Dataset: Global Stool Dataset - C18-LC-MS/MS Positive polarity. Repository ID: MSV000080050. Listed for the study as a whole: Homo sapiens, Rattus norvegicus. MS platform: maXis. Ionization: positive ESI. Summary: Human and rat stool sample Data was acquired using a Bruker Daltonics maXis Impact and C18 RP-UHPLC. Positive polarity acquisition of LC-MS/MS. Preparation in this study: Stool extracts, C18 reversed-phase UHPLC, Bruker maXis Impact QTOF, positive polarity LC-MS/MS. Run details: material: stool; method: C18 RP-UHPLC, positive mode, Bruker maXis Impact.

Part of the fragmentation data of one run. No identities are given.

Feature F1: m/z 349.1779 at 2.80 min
Mass	norm. int.
110.069	8
120.078	13
129.100	13
136.075	13
143.117	11
146.058	9
159.085	8
165.056	9
169.073	9
169.132	10
173.128	9
182.080	15
193.073	12
195.088	10
201.118	14
202.124	9
203.119	9
211.086	24
212.090	15
217.070	8
224.102	9
231.105	11
232.110	8
239.089	9
257.099	8
263.143	10
265.091	9
273.127	8
301.115	10
303.169	8
311.099	18
312.103	8
329.107	10
347.118	9
347.161	13
349.179	100

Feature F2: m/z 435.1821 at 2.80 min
Mass	norm. int.
110.072	16
112.043	17
112.083	21
120.081	42
123.046	16
129.103	24
136.073	30
148.072	16
150.086	17
152.064	17
158.095	22
161.061	16
178.084	15
184.088	14
187.051	18
188.073	16
195.076	33
198.126	18
223.069	21
228.100	18
243.106	15
252.092	16
256.104	15
258.123	21
269.132	17
275.159	15
277.113	15
282.121	15
316.137	17
320.153	18
346.145	19
361.142	28
388.219	17
433.149	18
433.195	23
435.181	100

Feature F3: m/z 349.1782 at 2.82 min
Mass	norm. int.
129.104	15
136.073	11
137.056	13
143.116	12
144.081	11
147.042	11
158.094	10
160.073	9
165.058	17
175.108	9
185.067	12
186.092	9
188.066	13
193.077	12
195.088	17
202.089	11
203.119	12
211.085	20
221.063	15
222.074	10
223.080	10
231.109	23
235.116	8
240.131	11
245.080	10
247.084	9
265.099	8
275.082	10
283.103	11
293.092	17
295.086	11
301.115	9
311.100	18
330.122	9
347.163	15
349.178	100

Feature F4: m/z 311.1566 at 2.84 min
Mass	norm. int.
107.052	7
110.070	9
111.053	9
111.091	11
112.038	16
120.078	12
121.083	9
125.045	7
126.056	9
129.100	13
135.056	7
136.075	9
150.093	7
160.072	9
167.078	7
173.057	7
175.084	15
181.108	11
191.109	7
193.096	22
194.095	9
208.095	11
209.099	10
209.127	8
211.053	11
211.106	50
211.140	18
217.099	7
219.063	8
221.075	8
222.094	7
223.110	9
265.131	10
293.150	24
309.178	17
311.157	100

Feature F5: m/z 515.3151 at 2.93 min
Mass	norm. int.
116.067	24
129.101	28
130.051	18
136.075	29
143.117	20
156.075	27
157.133	18
166.085	15
171.148	43
173.128	17
176.076	18
182.083	17
183.114	19
187.107	18
197.128	29
198.084	18
199.142	23
200.136	28
206.085	25
211.145	16
215.136	15
217.115	54
218.116	16
228.132	100
229.110	16
229.136	20
230.116	18
256.103	17
283.189	19
287.127	19
299.207	29
300.213	24
327.201	31
328.202	17
392.104	18
498.188	15

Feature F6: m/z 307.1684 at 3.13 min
Mass	norm. int.
101.061	6
110.071	11
116.069	8
117.033	10
120.080	13
129.101	13
136.073	8
137.056	8
139.037	19
145.028	46
146.031	6
146.060	6
147.091	11
156.101	9
157.104	6
159.077	8
160.072	8
163.080	6
164.123	8
166.083	8
177.053	100
178.056	10
179.056	8
185.088	7
199.086	6
200.071	6
202.091	6
204.096	6
209.127	17
210.122	8
246.074	6
247.141	6
252.119	7
260.137	11
305.162	7
307.167	9

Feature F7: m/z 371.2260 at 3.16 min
Mass	norm. int.
100.077	26
110.069	45
120.081	25
126.049	23
129.061	23
129.101	50
133.086	25
136.077	77
141.062	25
143.115	27
152.109	24
169.132	31
171.115	29
173.090	44
175.118	26
176.112	26
179.074	31
196.144	72
197.130	47
200.078	29
200.139	23
204.060	25
214.106	100
214.151	31
230.084	29
235.116	31
243.076	28
251.139	38
253.106	24
277.104	23
279.140	23
290.144	24
354.154	24
356.120	33
369.136	24
369.190	34

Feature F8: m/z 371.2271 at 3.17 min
Mass	norm. int.
110.072	35
120.081	38
124.074	21
128.079	21
129.067	32
129.101	48
132.103	21
133.088	70
136.074	39
137.111	22
152.068	21
153.014	21
157.132	25
165.101	22
167.073	24
169.133	25
175.117	25
178.084	21
179.091	22
196.143	100
197.128	83
201.121	30
203.082	23
208.107	24
214.106	76
214.158	29
215.137	70
217.053	23
221.130	22
223.151	21
239.154	21
274.148	26
294.171	20
352.136	25
369.158	26
369.195	21

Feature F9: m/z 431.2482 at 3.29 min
Mass	norm. int.
102.055	27
110.069	52
120.080	36
129.102	64
143.118	100
149.063	28
153.106	27
156.074	37
157.074	29
157.094	25
159.080	48
171.076	26
173.127	51
180.100	27
187.071	27
193.091	25
197.126	35
201.122	44
210.110	26
215.138	26
221.093	31
225.122	29
229.119	45
229.153	52
243.133	41
244.131	29
261.074	25
262.103	25
265.120	29
268.130	35
284.128	25
288.151	26
384.177	26
412.150	25
415.175	32
429.179	25

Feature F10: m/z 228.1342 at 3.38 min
Mass	norm. int.
94.066	1
103.057	2
105.072	1
108.044	1
112.114	1
117.058	2
117.944	1
118.065	1
120.082	1
126.051	1
127.056	3
128.050	4
130.063	2
134.058	2
140.049	1
141.058	2
145.064	2
153.059	6
154.065	48
155.069	10
156.068	2
165.129	1
179.060	2
180.067	7
180.099	1
181.077	100
182.078	16
183.081	1
187.029	1
199.087	47
200.090	9
207.059	2
209.072	3
210.069	1
226.107	1
226.152	1

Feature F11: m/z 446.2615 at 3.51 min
Mass	norm. int.
103.041	55
116.077	42
120.080	50
122.066	39
129.102	50
132.107	38
133.088	35
136.076	100
139.042	48
155.057	74
159.094	60
160.075	62
169.098	51
171.117	46
173.092	58
173.129	40
177.112	57
187.070	38
187.109	56
201.085	66
205.094	42
207.123	36
213.163	34
214.120	58
215.107	36
215.141	44
231.172	48
245.141	45
246.145	37
274.143	34
287.139	37
320.142	38
382.203	36
399.170	35
428.190	38
444.187	61

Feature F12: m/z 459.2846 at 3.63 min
Mass	norm. int.
89.063	7
120.081	9
129.104	12
131.073	6
133.050	6
133.087	100
134.090	16
136.075	14
143.118	5
157.100	7
159.089	6
160.077	5
169.134	9
177.114	43
178.113	7
180.103	8
182.081	5
187.145	6
197.132	6
199.110	6
200.067	6
212.111	5
215.139	20
217.078	6
217.105	5
221.139	15
226.153	6
227.062	5
230.083	6
231.173	7
239.153	6
245.122	6
284.171	7
289.161	6
314.074	6
317.151	6

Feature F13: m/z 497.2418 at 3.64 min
Mass	norm. int.
110.071	22
120.084	16
129.103	15
132.102	8
136.077	24
138.054	9
147.112	8
156.011	25
159.091	11
165.116	8
171.120	10
182.089	8
183.112	8
185.130	9
187.107	12
187.145	11
199.115	14
201.086	8
201.125	14
208.101	11
211.108	8
215.137	11
221.137	9
223.157	9
227.176	10
231.116	10
244.091	9
246.116	8
267.116	9
279.125	8
285.023	11
287.013	8
407.138	9
494.181	10
495.241	20
497.238	100

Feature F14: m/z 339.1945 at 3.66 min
Mass	norm. int.
108.081	4
121.077	2
122.060	3
123.043	2
124.075	2
126.093	5
135.090	2
136.077	20
137.062	3
137.085	4
140.111	2
150.092	2
151.077	8
154.087	2
163.088	20
164.072	9
165.059	2
166.123	2
175.125	2
178.088	2
181.098	28
182.084	7
183.086	2
194.118	5
196.098	100
197.083	32
198.087	3
199.087	2
205.099	2
211.152	2
221.128	3
229.156	2
261.165	2
279.170	2
337.209	2
339.193	2

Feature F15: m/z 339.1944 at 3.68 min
Mass	norm. int.
98.097	1
108.080	3
120.082	1
122.060	2
126.092	7
127.095	2
129.103	1
135.070	2
135.092	4
136.077	18
137.059	4
137.084	5
140.114	1
150.092	2
151.076	9
154.088	2
163.087	21
164.071	10
165.056	3
166.124	1
180.102	2
181.098	37
182.083	5
182.099	7
194.117	3
195.118	2
196.098	100
197.083	26
198.085	3
216.143	2
222.104	1
229.150	2
261.161	2
262.147	2
280.098	1
321.186	1

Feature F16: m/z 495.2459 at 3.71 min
Mass	norm. int.
120.082	6
129.101	2
136.078	6
147.062	2
155.119	3
156.083	3
159.112	2
166.092	2
170.065	2
170.120	2
173.132	2
174.091	2
180.100	3
182.086	3
187.100	2
192.073	2
201.125	2
226.085	2
229.159	2
235.104	2
245.102	3
249.097	3
263.107	2
265.127	2
277.093	2
280.153	3
286.144	3
297.148	2
301.123	2
356.173	2
369.137	2
393.214	2
437.239	17
438.241	4
493.230	7
495.246	100

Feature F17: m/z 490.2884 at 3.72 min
Mass	norm. int.
103.038	83
120.082	91
132.102	50
136.078	90
143.122	54
150.090	44
159.116	58
164.086	58
171.113	48
173.129	68
180.104	74
181.117	51
183.151	83
188.099	48
189.052	45
211.144	56
219.152	45
228.134	47
229.157	100
233.159	52
235.142	58
244.094	75
246.152	46
249.158	54
271.162	47
293.096	45
304.176	56
306.138	50
360.134	55
385.213	54
474.180	54
475.230	64
487.203	49
487.299	61
488.241	67
488.292	52

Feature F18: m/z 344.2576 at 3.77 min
Mass	norm. int.
103.059	26
110.073	46
120.083	45
129.104	42
145.061	23
147.041	33
162.092	27
163.039	26
166.085	22
173.131	22
175.037	33
180.106	32
185.109	25
185.128	25
185.167	52
187.147	25
189.102	28
194.115	24
195.089	22
197.033	22
199.183	100
231.033	22
231.112	23
233.149	26
237.057	27
241.091	23
251.094	25
267.068	66
281.095	42
285.080	23
285.112	25
292.113	25
298.149	32
309.111	27
325.116	30
342.160	23

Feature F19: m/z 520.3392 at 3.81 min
Mass	norm. int.
89.061	3
102.056	2
120.083	4
129.103	3
131.070	7
133.087	100
134.090	7
136.075	9
157.133	3
165.055	4
167.110	3
171.077	3
175.098	4
177.113	47
178.117	5
182.087	3
187.110	3
193.098	3
195.120	3
201.121	3
205.097	2
215.141	4
221.139	11
247.113	3
265.121	3
265.168	3
274.111	4
292.093	3
295.064	5
309.196	4
327.206	3
359.159	3
371.232	3
503.312	18
504.315	4
518.251	3

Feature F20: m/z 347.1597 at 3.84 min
Mass	norm. int.
101.073	56
120.083	100
129.102	74
130.065	84
132.082	56
136.079	53
137.062	77
138.055	56
155.090	56
157.100	56
159.093	88
165.103	55
168.083	59
169.075	80
170.060	57
175.049	53
184.081	54
187.108	73
213.094	60
213.159	56
215.053	56
217.072	62
217.083	60
225.098	57
227.078	68
237.086	56
245.184	54
259.094	80
264.105	61
265.085	76
267.068	81
269.124	68
275.113	77
285.081	72
311.087	66
330.134	73

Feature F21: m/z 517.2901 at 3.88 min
Mass	norm. int.
103.041	38
110.073	42
126.054	23
127.086	23
129.104	93
131.070	27
132.104	30
133.086	100
147.113	26
166.088	30
167.087	30
170.058	22
177.111	45
180.076	27
185.135	28
187.108	34
199.104	22
207.073	26
215.136	48
221.091	25
229.105	22
229.159	32
231.106	24
235.119	28
239.114	25
243.121	28
259.118	26
272.189	24
306.148	24
307.005	24
349.100	24
402.217	22
439.187	23
458.173	26
503.324	25
515.185	24

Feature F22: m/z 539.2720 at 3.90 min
Mass	norm. int.
120.083	23
136.076	21
137.086	9
143.120	11
146.065	8
156.082	10
164.078	8
171.114	8
173.090	9
180.104	8
182.081	10
187.107	11
197.129	11
205.097	9
215.136	13
217.126	10
218.095	8
223.158	8
229.128	8
232.104	8
249.118	10
251.098	9
253.114	11
256.099	9
263.107	9
279.094	8
295.063	12
325.144	10
345.146	9
354.157	9
395.169	9
421.194	9
481.266	11
536.206	13
537.257	9
539.270	100

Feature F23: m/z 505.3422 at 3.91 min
Mass	norm. int.
110.071	31
116.072	24
120.079	35
122.064	21
129.101	28
133.090	49
136.077	36
147.118	100
150.090	57
151.087	21
176.109	24
180.103	27
184.100	23
187.107	37
196.150	29
197.129	40
200.138	28
209.130	28
214.156	30
217.130	27
224.133	22
232.068	22
232.171	54
234.118	21
235.145	39
243.139	25
244.094	25
251.115	35
261.121	24
261.161	57
293.165	26
319.122	26
325.172	24
373.181	24
400.174	23
505.350	24

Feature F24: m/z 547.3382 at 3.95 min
Mass	norm. int.
89.060	3
110.073	4
116.069	5
117.092	5
120.082	4
129.103	5
131.069	3
133.087	100
134.090	10
136.078	6
143.118	3
156.077	5
159.090	6
171.118	3
175.099	12
177.113	57
178.117	7
180.104	3
195.121	4
196.066	3
200.099	3
201.122	6
203.107	3
221.140	10
222.085	3
229.136	4
241.124	3
255.102	3
258.128	3
283.179	3
285.082	3
300.144	3
310.183	4
320.126	3
544.250	5
547.334	6

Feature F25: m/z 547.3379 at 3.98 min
Mass	norm. int.
110.072	20
116.075	12
120.083	31
124.081	13
129.101	12
133.086	100
134.092	13
136.075	18
137.063	12
148.062	14
155.081	13
157.134	24
173.127	14
175.096	12
177.112	56
180.104	24
187.039	18
201.124	14
215.138	20
231.100	13
236.139	12
237.125	15
243.091	16
247.129	12
249.114	12
292.105	12
295.126	12
296.144	17
298.206	12
310.120	12
314.104	14
323.143	12
343.182	12
345.110	12
354.147	13
486.207	12

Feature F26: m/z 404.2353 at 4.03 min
Mass	norm. int.
120.084	100
129.101	49
130.086	32
132.100	32
133.068	32
136.076	38
147.114	42
148.076	24
159.089	39
160.076	33
162.090	26
166.087	45
177.055	35
180.104	49
181.106	26
187.106	66
188.068	43
189.091	38
193.170	24
197.128	24
207.114	40
210.079	26
212.128	36
215.106	26
215.141	29
221.113	24
232.093	31
260.201	34
263.107	28
267.108	33
269.098	30
299.128	31
299.157	25
303.147	32
314.159	27
402.206	31

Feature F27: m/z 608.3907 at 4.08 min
Mass	norm. int.
89.060	4
120.082	4
131.071	4
133.087	100
133.124	2
134.089	9
135.100	2
161.117	3
175.097	9
177.113	56
178.116	9
179.122	3
180.103	3
201.122	2
203.127	3
219.122	2
221.139	16
239.150	4
245.112	3
249.127	3
251.144	2
265.167	6
266.171	2
267.174	3
283.177	2
292.101	3
309.193	4
310.195	3
353.219	7
397.245	2
503.314	2
547.335	4
591.364	21
592.372	9
593.371	4
608.385	8

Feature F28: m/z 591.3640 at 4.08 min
Mass	norm. int.
89.063	4
116.073	3
117.091	4
120.082	5
129.102	6
131.071	7
133.086	100
134.090	5
136.076	8
159.075	4
173.127	5
175.097	8
177.113	57
178.114	5
180.104	8
187.111	3
197.130	4
201.126	5
207.113	5
212.106	5
215.143	5
219.124	3
221.135	15
235.110	4
247.111	3
263.109	3
270.113	3
283.108	4
298.119	4
315.101	4
315.152	3
378.175	3
543.321	3
575.184	3
589.235	4
589.303	3

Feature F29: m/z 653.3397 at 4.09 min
Mass	norm. int.
96.047	20
110.072	29
120.083	31
129.103	25
133.087	30
136.076	32
143.122	24
147.083	19
159.097	19
173.128	23
181.057	31
201.124	19
213.162	19
215.137	44
216.101	32
219.110	19
229.153	19
230.106	19
231.098	21
247.080	21
261.163	25
263.099	21
283.147	31
293.105	21
316.135	21
320.166	23
327.206	28
359.060	23
403.154	21
433.232	19
435.667	20
635.292	27
651.245	31
651.287	28
651.348	27
653.342	100

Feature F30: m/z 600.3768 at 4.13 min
Mass	norm. int.
126.096	15
129.104	15
136.078	34
143.118	95
155.081	15
157.097	18
159.092	15
171.113	100
177.053	15
180.101	15
197.128	35
199.109	15
200.140	16
201.123	24
203.139	15
213.121	21
217.121	18
227.181	19
228.136	24
228.162	16
229.154	24
242.152	72
243.138	16
254.148	14
299.179	22
301.158	20
313.222	24
316.126	17
324.145	15
327.103	15
341.222	25
342.212	14
343.209	15
370.250	21
371.200	14
483.337	16
